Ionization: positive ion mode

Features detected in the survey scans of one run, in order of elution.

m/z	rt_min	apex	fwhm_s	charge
518.444	17.58	2.5e1	5	-
486.486	17.58	2.2e1	7	-
569.555	17.59	4.9e1	6	-
586.517	17.59	4.9e1	13	-
742.466	17.59	2.9e1	3	-
530.821	17.59	2.5e1	13	-
515.872	17.59	2.4e1	8	-
413.258	17.60	6.2e1	4	-
684.624	17.60	5.2e1	4	-
447.887	17.60	4.4e1	3	-
754.693	17.60	2.5e1	4	-
565.522	17.61	6.1e1	8	-
534.478	17.61	5.9e1	8	-
102.124	17.61	4.5e1	5	-
105.952	17.61	2.3e1	6	-
399.299	17.61	2.0e1	3	-
441.299	17.61	1.4e1	6	-
524.507	17.61	5.7e1	3	-
469.907	17.61	4.5e1	9	-
685.605	17.61	4.3e1	5	-
583.865	17.61	2.7e1	3	-
774.734	17.61	2.1e1	5	-
499.492	17.61	1.9e1	4	-
734.760	17.62	5.9e1	5	-
157.078	17.62	5.3e1	19	-
663.638	17.62	4.9e1	2	-
1278.681	17.62	2.8e1	6	-
703.845	17.62	2.5e1	4	-
803.776	17.62	2.2e1	8	-
787.802	17.63	3.8e1	6	-
612.512	17.63	3.5e1	4	-
781.164	17.63	2.7e1	2	-
723.698	17.63	2.0e1	4	-
1110.765	17.64	6.3e1	4	-
716.667	17.64	5.7e1	4	-
685.406	17.64	5.4e1	2	-
512.496	17.64	4.7e1	11	-
605.883	17.64	4.0e1	4	-
673.866	17.64	3.8e1	10	-
809.821	17.64	3.8e1	8	-
494.459	17.64	3.6e1	4	-
555.557	17.64	2.8e1	7	-
681.665	17.64	2.8e1	4	-
633.582	17.65	5.6e1	3	-
694.480	17.65	4.6e1	3	-
1006.732	17.65	4.0e1	9	-
1142.685	17.65	3.3e1	6	-
855.786	17.65	2.7e1	8	-
923.782	17.65	2.6e1	5	-
721.569	17.66	5.6e1	4	-
694.687	17.66	5.4e1	4	-
1178.736	17.66	4.9e1	7	-
870.745	17.66	4.4e1	12	-
712.637	17.66	4.2e1	4	-
720.706	17.66	3.8e1	4	-
541.543	17.66	3.6e1	5	-
1013.777	17.66	3.4e1	4	-
1450.643	17.66	2.6e1	4	-
1210.687	17.66	2.5e1	7	-
635.874	17.66	2.5e1	5	-
1059.784	17.66	2.3e1	5	-
469.911	17.67	4.4e1	8	-
556.550	17.67	3.9e1	4	-
639.634	17.67	3.8e1	5	-
542.552	17.67	3.7e1	10	-
585.480	17.67	3.5e1	7	-
511.488	17.67	2.4e1	8	-
729.657	17.67	2.4e1	4	-
504.437	17.67	2.4e1	3	-
526.514	17.67	6.1e1	4	-
671.599	17.67	5.0e1	10	-
714.669	17.67	4.1e1	8	-
537.897	17.67	3.6e1	6	-
945.800	17.67	3.3e1	10	-
1074.713	17.67	3.0e1	4	-
1217.757	17.67	2.7e1	4	-
583.862	17.67	2.5e1	8	-
1045.767	17.67	1.8e1	3	-
734.755	17.68	6.3e1	6	-
741.855	17.68	4.1e1	3	-
686.412	17.68	2.9e1	6	-
1285.721	17.68	2.2e1	2	-
326.872	17.68	1.7e1	4	-
1317.686	17.68	1.3e1	3	-
651.641	17.69	6.6e1	4	-
597.595	17.69	5.6e1	7	-
938.748	17.69	4.4e1	9	-
687.627	17.69	4.2e1	4	-
573.486	17.69	4.1e1	14	-
598.512	17.69	3.6e1	3	-
639.533	17.69	3.0e1	5	-
764.495	17.69	2.1e1	3	-
242.921	17.69	2.1e1	3	-
466.426	17.69	2.0e1	5	-
577.524	17.70	6.5e1	9	-
563.505	17.70	5.9e1	4	-
572.498	17.70	5.3e1	12	-
571.480	17.70	4.0e1	5	-
532.469	17.70	4.0e1	7	-
468.437	17.70	2.0e1	5	-
